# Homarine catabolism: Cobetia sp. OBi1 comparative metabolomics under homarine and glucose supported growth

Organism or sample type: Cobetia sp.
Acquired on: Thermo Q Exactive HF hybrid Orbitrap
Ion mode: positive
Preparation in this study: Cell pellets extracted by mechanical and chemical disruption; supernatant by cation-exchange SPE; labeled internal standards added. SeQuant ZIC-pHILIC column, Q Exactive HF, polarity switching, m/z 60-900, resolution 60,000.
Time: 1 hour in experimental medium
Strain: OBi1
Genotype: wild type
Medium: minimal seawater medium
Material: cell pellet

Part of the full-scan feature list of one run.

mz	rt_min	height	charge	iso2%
289.084	9.15	1.1e6	1	1
157.042	9.15	9.8e5	1	-
322.166	9.15	1.3e5	2	-
136.076	9.15	1.2e5	-	-
182.081	9.16	4.8e5	1	-
84.045	9.28	1.7e5	-	-
206.102	9.28	1.3e5	-	-
68.050	9.31	2.0e5	-	-
144.066	9.32	1.7e6	1	-
130.050	9.32	2.1e5	-	-
161.092	9.34	8.3e6	1	-
143.172	9.34	1.9e5	-	-
115.087	9.34	1.7e5	-	-
84.045	9.37	2.6e5	-	-
553.559	9.38	1.1e5	-	-
283.050	9.41	2.1e5	-	-
145.082	9.43	3.9e5	-	-
102.055	9.43	1.0e5	-	-
142.991	9.44	3.2e5	-	-
143.170	9.44	2.6e5	-	-
145.086	9.46	3.2e6	1	-
142.955	9.46	3.8e5	-	-
720.057	9.46	1.5e5	-	-
821.070	9.46	1.3e5	-	-
144.079	9.47	6.2e6	-	-
201.135	9.47	8.8e5	-	-
499.057	9.49	2.2e5	-	-
227.005	9.49	2.1e5	-	-
143.081	9.50	8.4e8	1	-
97.076	9.50	1.3e7	1	-
60.045	9.50	6.1e5	-	-
98.084	9.50	4.8e5	-	-
285.156	9.50	4.0e5	-	-
181.038	9.50	2.8e5	-	-
501.055	9.50	1.7e5	-	-
389.056	9.50	1.0e5	-	-
142.638	9.52	8.1e5	-	-
143.527	9.52	7.5e5	-	-
177.043	9.52	6.2e5	-	-
60.064	9.52	4.1e5	-	-
221.059	9.52	2.5e5	-	-
142.641	9.52	2.0e5	-	-
553.558	9.52	1.3e5	-	-
68.050	9.53	5.1e5	-	-
143.209	9.53	3.8e5	-	-
60.058	9.53	1.6e5	-	-
557.053	9.53	1.5e5	-	-
98.073	9.53	1.1e5	-	-
101.071	9.55	4.3e5	-	-
285.047	9.55	3.0e5	-	-
142.956	9.55	2.9e5	-	-
607.060	9.55	2.1e5	-	-
549.065	9.55	2.0e5	-	-
287.044	9.55	1.8e5	-	-
90.061	9.55	1.2e5	-	-
552.559	9.55	1.1e5	-	-
555.056	9.56	5.8e5	-	-
714.564	9.56	1.3e5	-	-
88.064	9.58	2.2e5	-	-
723.052	9.58	1.7e5	-	-
713.567	9.58	1.0e5	-	-
339.049	9.59	1.8e5	-	-
71.038	9.59	1.6e5	-	-
708.074	9.59	1.1e5	-	-
709.073	9.61	3.7e6	-	-
553.059	9.61	1.0e6	-	-
342.045	9.61	2.8e5	-	-
448.051	9.61	2.7e5	-	-
556.055	9.63	3.3e5	-	-
391.054	9.63	2.2e5	-	-
606.062	9.64	1.7e5	-	-
608.059	9.64	1.3e5	-	-
713.067	9.66	9.0e6	1	78
711.070	9.66	7.4e6	1	-
717.061	9.66	4.1e6	1	39
552.060	9.66	9.1e5	-	-
338.050	9.66	8.7e5	-	-
707.076	9.66	8.5e5	-	-
554.057	9.66	8.0e5	-	-
716.062	9.66	7.4e5	-	-
721.055	9.66	5.7e5	-	-
710.071	9.66	5.3e5	-	-
605.064	9.66	1.9e5	-	-
497.060	9.66	1.3e5	-	-
340.047	9.67	7.3e5	-	-
551.062	9.67	7.0e5	-	-
179.040	9.67	6.3e5	-	-
336.053	9.67	4.1e5	-	-
550.063	9.67	3.8e5	-	-
446.054	9.67	3.7e5	1	-
444.057	9.67	2.8e5	1	-
393.050	9.67	2.0e5	-	-
283.050	9.67	1.4e5	-	-
419.552	9.67	1.1e5	-	-
418.554	9.69	1.1e5	-	-
874.074	9.69	1.0e5	1	48
256.082	9.72	1.6e5	-	-
160.133	9.80	1.9e5	1	-
94.066	9.82	8.7e5	-	-
146.117	9.82	1.6e5	1	-
140.011	9.85	2.7e5	-	-
173.021	9.85	1.2e5	-	-
247.058	9.87	2.6e6	1	2
212.095	9.87	2.3e6	1	-
98.985	9.87	4.3e5	-	-
250.988	9.89	9.9e5	1	-
269.040	9.89	4.3e5	1	-
203.103	9.89	3.4e5	1	-
268.015	9.89	1.4e5	-	-
265.004	9.89	1.3e5	-	-
276.196	9.89	1.2e5	-	-
292.116	9.89	1.1e5	-	-
239.139	9.89	1.0e5	-	-
98.061	9.90	4.2e5	1	-
144.066	9.90	3.3e5	1	-
116.071	9.90	1.6e5	1	-
162.076	9.92	3.3e6	1	1
296.046	9.94	3.7e5	1	-
344.091	9.94	1.8e5	1	-
291.022	9.94	1.6e5	1	-
173.092	9.94	1.4e5	-	-
80.948	9.94	1.2e5	-	-
171.113	9.96	4.4e5	1	-
74.061	10.03	2.5e5	1	-
120.066	10.06	2.2e6	1	-
102.055	10.06	2.8e5	1	-
164.029	10.06	1.7e5	-	-
367.094	10.11	4.6e5	1	-
125.071	10.16	1.5e5	-	-
174.011	10.16	1.1e5	-	-
142.098	10.18	2.1e6	1	-
130.047	10.18	7.5e5	1	4
124.087	10.18	3.9e5	1	-
152.029	10.18	1.4e5	-	-
146.081	10.29	5.9e5	1	-
812.140	10.29	1.2e5	1	12
279.101	10.36	3.1e5	1	4
132.102	10.40	1.9e5	1	-
346.198	10.52	3.7e6	1	2
203.053	10.52	4.3e5	1	-
234.077	10.52	2.5e5	-	-
105.043	10.52	1.7e5	-	-
383.116	10.52	1.1e5	-	-
174.087	10.54	2.3e5	1	-
219.048	10.57	1.7e5	-	-
156.077	10.59	8.5e5	1	15
110.072	10.59	2.7e5	1	11
104.071	10.60	2.2e6	1	1
157.074	10.60	2.1e6	1	-
111.069	10.60	5.7e5	1	-
291.069	10.62	7.4e6	1	2
307.043	10.62	7.2e5	1	23
118.065	10.62	3.5e5	-	-
106.087	10.62	1.5e5	-	-
119.090	10.62	1.4e5	-	-
190.108	10.62	1.3e5	-	-
559.149	10.64	1.0e6	1	6
648.273	10.64	1.0e5	1	-
88.040	10.67	2.2e5	-	-
113.071	10.67	1.9e5	-	-
134.081	10.67	1.9e5	1	-
90.055	10.68	9.2e6	1	-
131.082	10.68	3.3e6	1	-
358.135	10.68	1.5e6	1	3
144.066	10.68	1.9e5	-	-
194.085	10.68	1.5e5	-	-
314.145	10.70	1.1e6	1	-
361.153	10.70	4.5e5	1	3
93.074	10.72	3.2e6	1	-
88.076	10.72	9.5e5	-	-
161.092	10.72	4.2e5	1	-
364.091	10.72	1.4e5	1	-
163.060	10.72	1.2e5	-	-
286.113	10.75	2.2e7	1	2
145.050	10.75	3.8e5	1	-
269.087	10.75	3.7e5	1	-
127.039	10.75	2.6e5	1	-
554.193	10.75	2.5e5	1	-
109.029	10.75	1.7e5	-	-
180.087	10.75	1.3e5	-	-
204.087	10.75	1.1e5	-	-
85.029	10.76	6.6e5	1	-
97.029	10.76	5.2e5	1	-
290.135	10.76	3.4e5	1	-
101.071	10.81	8.6e5	1	-
84.045	10.82	7.9e6	1	-
147.076	10.84	6.8e7	1	1
130.050	10.84	4.1e7	1	1
102.055	10.84	3.7e5	-	-
74.061	10.84	2.5e5	-	-
131.047	10.84	1.5e5	-	-
171.076	10.86	3.4e6	1	-
120.066	10.86	2.9e6	1	-
148.074	10.86	4.5e5	-	-
60.058	10.87	1.6e5	-	-
225.054	10.89	1.2e5	-	-
173.092	10.92	1.8e5	-	-
169.059	10.95	5.7e5	-	-
75.100	10.95	1.4e5	-	-
112.062	10.97	1.3e5	-	-
60.058	10.98	2.0e5	-	-
160.074	11.00	3.1e6	1	-
317.146	11.00	6.1e5	1	-
100.040	11.00	1.4e5	-	-
130.159	11.00	1.1e5	-	-
262.025	11.00	1.1e5	-	-
99.056	11.00	1.1e5	-	-
227.005	11.00	1.0e5	-	-
159.076	11.01	4.2e8	1	1
83.061	11.01	9.2e6	1	-
113.071	11.01	4.3e6	1	-
95.061	11.01	7.3e5	-	-
158.556	11.03	3.9e5	3	-
159.599	11.03	3.8e5	-	-
117.066	11.03	1.7e5	-	-
348.071	11.03	1.3e5	-	-
237.054	11.04	2.9e5	-	-
197.033	11.04	1.8e5	-	-
159.226	11.04	1.2e5	-	-
181.058	11.06	1.7e6	1	-
217.130	11.06	1.4e6	1	-
60.045	11.06	5.7e5	-	-
96.045	11.06	3.1e5	-	-
141.066	11.06	2.2e5	-	-
158.928	11.06	2.2e5	3	-
287.135	11.06	1.8e5	-	-
129.066	11.07	2.5e6	1	-
60.064	11.11	5.8e5	-	-
111.069	11.11	2.3e5	-	-
61.040	11.12	1.4e5	-	-
664.117	11.15	9.1e5	1	8
355.074	11.17	1.5e6	1	10
64.017	11.18	5.4e5	-	-
105.043	11.18	2.0e5	-	-
234.077	11.18	1.0e5	-	-
146.980	11.20	8.8e5	-	-
106.050	11.20	8.4e5	1	-
377.056	11.20	4.7e5	1	10
235.913	11.20	1.0e5	-	-
353.936	11.21	1.4e5	-	-
89.108	11.21	1.0e5	-	-
212.053	11.23	6.1e5	1	-
62.061	11.24	6.2e5	-	-
111.069	11.24	4.3e5	-	-
296.046	11.26	2.9e5	-	-
190.071	11.27	8.1e5	1	-
235.129	11.27	1.6e5	-	-
294.041	11.27	1.5e5	-	-
233.915	11.27	1.1e5	-	-
233.113	11.27	1.0e5	-	-
238.045	11.29	8.9e5	1	-
195.003	11.31	1.1e5	-	-
111.069	11.32	3.3e5	-	-
216.063	11.34	6.1e6	1	-
308.091	11.34	7.3e5	1	6
146.092	11.34	4.1e5	-	-
431.119	11.34	2.7e5	1	-
198.053	11.34	2.1e5	-	-
453.102	11.34	1.5e5	1	-
330.073	11.34	1.3e5	-	-
148.106	11.35	2.7e6	-	-
60.058	11.40	1.7e5	-	-
82.066	11.41	1.3e5	-	-
90.056	11.43	4.9e5	-	-
76.040	11.43	1.7e5	-	-
102.055	11.44	7.2e6	1	-
171.077	11.44	3.1e6	1	-
80.050	11.44	2.1e5	-	-
172.061	11.44	1.6e5	-	-
131.048	11.44	1.5e5	-	-
148.060	11.46	1.6e8	1	1
130.050	11.46	3.3e7	1	1
84.045	11.46	2.0e7	1	-
144.982	11.46	2.1e6	1	-
149.058	11.46	5.4e5	-	-
295.114	11.46	3.9e5	-	-
131.034	11.46	2.9e5	-	-
158.081	11.46	1.8e5	-	-
194.085	11.46	1.5e5	-	-
85.042	11.46	1.1e5	-	-
212.095	11.47	1.5e6	1	-
175.108	11.47	6.0e5	1	-
219.098	11.47	5.9e5	-	-
85.029	11.47	3.4e5	1	-
226.038	11.47	2.9e5	-	-
147.593	11.47	1.8e5	3	-
148.529	11.47	1.7e5	-	-
164.126	11.47	1.3e5	-	-
69.034	11.49	1.3e5	-	-
317.083	11.49	1.1e5	-	-
104.071	11.52	7.3e6	1	-
86.061	11.52	1.0e6	-	-
87.045	11.52	9.5e5	-	-
298.053	11.52	1.2e5	-	-
502.217	11.54	6.1e5	1	3
372.190	11.54	4.5e5	-	-
90.092	11.54	1.9e5	-	-
148.106	11.61	5.3e6	1	-
165.133	11.61	1.7e6	-	-
377.146	11.61	1.6e6	1	2
147.100	11.61	4.4e5	-	-
376.143	11.61	2.0e5	-	-
192.024	11.61	1.7e5	1	-
393.120	11.61	1.5e5	-	-
241.080	11.61	1.3e5	-	-
170.042	11.61	1.2e5	-	-
245.113	11.63	3.2e5	1	-
111.069	11.63	2.0e5	-	-
220.082	11.68	6.3e5	1	-
202.071	11.68	2.0e5	1	-
265.140	11.68	1.1e5	1	-
242.064	11.69	4.0e5	1	-
162.076	11.69	1.9e5	1	-
88.040	11.73	2.4e5	-	-
176.103	11.74	3.6e6	1	-
134.045	11.74	2.8e6	1	1
178.009	11.74	2.1e5	-	-
166.136	11.74	1.6e5	1	-
247.093	11.74	1.4e5	1	-
130.159	11.74	1.1e5	-	-
111.069	11.78	1.7e5	-	-
138.055	11.79	3.3e6	1	-
159.077	11.79	2.7e6	-	-
143.082	11.79	1.6e6	1	-
113.071	11.79	3.2e5	-	-
198.085	11.81	8.2e5	1	-
188.055	11.84	2.2e5	1	-
210.038	11.86	4.7e5	1	-
335.064	11.86	1.4e5	1	-
160.061	11.86	1.2e5	-	-
204.087	11.86	1.0e5	1	-
270.101	11.88	6.1e5	1	2
292.083	11.88	1.8e5	1	-
138.055	11.99	3.5e6	1	-
143.082	11.99	2.0e6	1	-
98.985	11.99	1.6e5	-	-
205.082	11.99	1.2e5	-	-
276.119	12.01	9.7e5	1	1
298.101	12.01	2.2e5	1	-
173.021	12.01	1.9e5	-	-
195.003	12.01	1.1e5	-	-
399.145	12.05	2.4e5	-	-
112.062	12.05	1.2e5	-	-
275.135	12.06	1.4e5	-	-
247.129	12.08	2.3e5	1	-
318.060	12.15	2.1e5	1	-
173.031	12.18	2.9e5	1	5
325.043	12.20	1.5e5	1	-
233.113	12.22	2.8e5	1	-
608.089	12.22	1.6e5	1	5
625.116	12.22	1.1e5	1	-
296.030	12.31	2.1e5	1	-
190.993	12.31	1.1e5	-	-
377.146	12.38	5.8e5	-	-
372.191	12.38	1.5e5	-	-
370.067	12.48	1.8e5	1	5
138.055	12.54	2.7e6	1	-
143.082	12.54	1.2e6	1	-
159.077	12.54	4.1e5	1	-
128.954	12.57	2.4e5	-	-
123.041	12.64	3.1e5	-	-
283.019	12.77	1.6e5	1	-
109.029	12.79	2.0e5	1	-
391.183	12.88	2.1e5	1	-
484.117	12.93	4.5e5	1	9
506.100	12.93	1.4e5	1	-
248.124	12.95	1.2e5	1	-
219.005	12.95	1.1e5	1	-
138.055	12.97	3.5e6	1	-
143.082	12.97	1.5e6	1	-
159.077	12.97	4.5e5	1	-
291.119	13.04	2.0e5	1	-
584.089	13.13	1.9e5	1	6
139.018	13.15	1.3e5	-	-
246.181	13.17	3.0e5	1	-
199.033	13.24	1.1e5	-	-
283.019	13.40	1.7e5	1	-
225.016	13.42	1.2e5	-	-
138.055	13.43	1.9e6	1	-
143.082	13.43	9.5e5	1	-
159.077	13.43	3.2e5	-	-
278.064	13.45	1.6e5	1	-
74.097	13.47	3.1e6	-	-
277.103	13.50	5.5e6	1	2
299.085	13.50	8.1e5	1	2
321.067	13.50	1.3e5	1	-
367.094	13.61	6.2e5	-	-
119.082	13.61	1.8e5	1	-
191.103	13.63	1.4e6	1	-
213.085	13.63	3.5e5	-	-
128.071	13.64	1.6e5	1	-
142.939	13.76	1.4e5	-	-
252.977	13.88	1.9e5	-	-
137.983	13.88	1.7e5	-	-
133.028	13.90	1.0e7	1	5
248.022	13.90	8.1e6	1	9
363.016	13.90	2.7e6	-	-
593.004	13.90	2.5e6	1	24
478.010	13.90	1.9e6	1	17
707.998	13.90	1.6e6	1	28
